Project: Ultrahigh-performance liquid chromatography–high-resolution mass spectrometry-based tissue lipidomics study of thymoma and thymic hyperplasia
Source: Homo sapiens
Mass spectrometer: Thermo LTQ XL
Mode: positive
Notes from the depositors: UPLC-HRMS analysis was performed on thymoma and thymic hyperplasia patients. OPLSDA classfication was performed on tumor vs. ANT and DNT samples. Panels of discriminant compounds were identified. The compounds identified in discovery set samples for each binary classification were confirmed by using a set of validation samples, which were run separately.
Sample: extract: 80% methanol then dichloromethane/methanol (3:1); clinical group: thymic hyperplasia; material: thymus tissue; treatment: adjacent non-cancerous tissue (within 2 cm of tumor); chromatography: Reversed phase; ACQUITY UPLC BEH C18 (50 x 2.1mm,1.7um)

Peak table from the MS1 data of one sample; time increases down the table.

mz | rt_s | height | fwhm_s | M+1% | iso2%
761.521 | 496 | 6.3e4 | 11 | 31 | -
798.540 | 496 | 2.9e4 | 13 | - | -
190.274 | 496 | 2.7e4 | 12 | - | -
169.021 | 496 | 2.6e4 | 9 | - | -
760.928 | 496 | 2.5e4 | 11 | - | -
761.409 | 496 | 2.5e4 | 11 | - | -
763.027 | 496 | 2.1e4 | 17 | - | -
771.577 | 496 | 1.8e4 | 9 | - | -
565.537 | 496 | 1.3e4 | 7 | - | -
796.067 | 496 | 1.2e4 | 5 | - | -
283.839 | 496 | 1.2e4 | 8 | - | -
283.548 | 496 | 1.1e4 | 21 | - | -
761.495 | 497 | 5.1e4 | 14 | 37 | -
760.306 | 497 | 2.5e4 | 14 | 110 | -
760.998 | 497 | 2.4e4 | 8 | - | -
761.351 | 497 | 1.9e4 | 11 | 212 | -
618.304 | 497 | 1.5e4 | 10 | - | -
189.102 | 497 | 1.3e4 | 7 | - | -
760.499 | 498 | 8.0e4 | 13 | 64 | 24
761.666 | 498 | 5.2e4 | 6 | 26 | -
190.399 | 498 | 3.5e4 | 24 | - | -
761.417 | 498 | 3.2e4 | 9 | - | -
818.567 | 498 | 3.0e4 | 13 | 47 | -
429.378 | 498 | 3.0e4 | 17 | - | -
760.876 | 498 | 2.6e4 | 11 | - | -
760.982 | 498 | 2.1e4 | 9 | 110 | -
780.058 | 498 | 1.9e4 | 9 | - | -
760.217 | 498 | 1.9e4 | 13 | - | -
174.578 | 498 | 1.4e4 | 10 | - | -
849.559 | 498 | 1.2e4 | 8 | - | -
763.183 | 498 | 9.7e3 | 10 | - | -
760.687 | 498 | 8.3e4 | 16 | 49 | -
760.672 | 498 | 7.5e4 | 20 | 43 | -
760.417 | 498 | 6.1e4 | 6 | 92 | -
760.711 | 498 | 5.9e4 | 18 | - | -
760.432 | 498 | 4.9e4 | 12 | 56 | -
760.735 | 498 | 4.9e4 | 16 | 50 | -
196.252 | 498 | 2.7e4 | 11 | - | -
810.428 | 498 | 2.7e4 | 13 | 97 | -
811.708 | 498 | 2.6e4 | 16 | - | -
760.342 | 498 | 2.6e4 | 23 | 141 | -
761.028 | 498 | 1.9e4 | 7 | 105 | -
906.592 | 498 | 1.9e4 | 5 | - | -
174.467 | 498 | 1.6e4 | 11 | - | -
766.715 | 498 | 1.5e4 | 20 | - | -
793.233 | 498 | 1.1e4 | 32 | - | -
810.654 | 499 | 1.0e5 | 12 | - | -
760.477 | 499 | 7.4e4 | 10 | - | -
810.485 | 499 | 4.5e4 | 11 | 54 | -
810.724 | 499 | 4.1e4 | 13 | - | -
760.323 | 499 | 2.8e4 | 16 | 45 | -
273.494 | 499 | 2.7e4 | 25 | - | -
876.553 | 499 | 2.3e4 | 16 | - | -
810.309 | 499 | 2.2e4 | 5 | - | -
754.536 | 499 | 1.8e4 | 20 | - | -
196.371 | 499 | 1.5e4 | 9 | - | -
811.555 | 500 | 4.7e4 | 11 | - | -
811.530 | 500 | 4.0e4 | 12 | - | -
429.371 | 500 | 3.2e4 | 7 | - | -
800.701 | 500 | 2.6e4 | 22 | - | -
810.344 | 500 | 2.2e4 | 6 | - | -
848.555 | 500 | 1.9e4 | 26 | - | -
198.229 | 500 | 1.4e4 | 32 | - | -
198.391 | 500 | 1.4e4 | 48 | - | -
241.522 | 500 | 1.4e4 | 10 | - | -
202.778 | 500 | 1.1e4 | 4 | - | -
283.742 | 501 | 8.8e4 | 65 | - | -
202.653 | 501 | 5.3e4 | 16 | 16 | -
200.177 | 501 | 4.9e4 | 9 | - | -
202.903 | 501 | 2.8e4 | 13 | - | -
706.574 | 501 | 2.0e4 | 18 | - | -
761.390 | 501 | 2.0e4 | 10 | - | -
618.294 | 501 | 1.8e4 | 7 | - | -
765.598 | 501 | 1.0e4 | 6 | - | -
758.627 | 502 | 4.9e4 | 13 | 27 | -
811.666 | 502 | 4.3e4 | 10 | 37 | -
760.798 | 502 | 2.8e4 | 8 | - | -
784.640 | 502 | 2.2e4 | 9 | - | -
810.363 | 502 | 2.0e4 | 12 | - | -
813.285 | 502 | 1.2e4 | 7 | - | -
196.383 | 502 | 1.1e4 | 9 | - | -
810.543 | 503 | 1.0e5 | 10 | 52 | -
810.665 | 503 | 8.1e4 | 12 | 46 | 23
810.517 | 503 | 4.4e4 | 16 | 57 | -
832.580 | 503 | 3.9e4 | 18 | - | -
810.415 | 503 | 2.4e4 | 4 | 105 | -
810.402 | 503 | 2.4e4 | 10 | 124 | -
811.698 | 503 | 2.4e4 | 6 | - | -
735.523 | 503 | 1.7e4 | 8 | - | -
762.538 | 503 | 1.6e4 | 10 | - | -
810.380 | 503 | 1.5e4 | 5 | - | -
283.839 | 503 | 1.1e4 | 4 | - | -
760.703 | 504 | 3.9e4 | 15 | 32 | -
726.529 | 504 | 2.5e4 | 11 | - | -
761.450 | 504 | 1.2e4 | 4 | - | -
810.531 | 504 | 9.1e4 | 11 | - | -
635.543 | 504 | 5.6e4 | 19 | - | -
761.693 | 504 | 2.1e4 | 19 | - | -
810.773 | 504 | 1.8e4 | 7 | - | -
682.486 | 504 | 1.1e4 | 11 | - | -
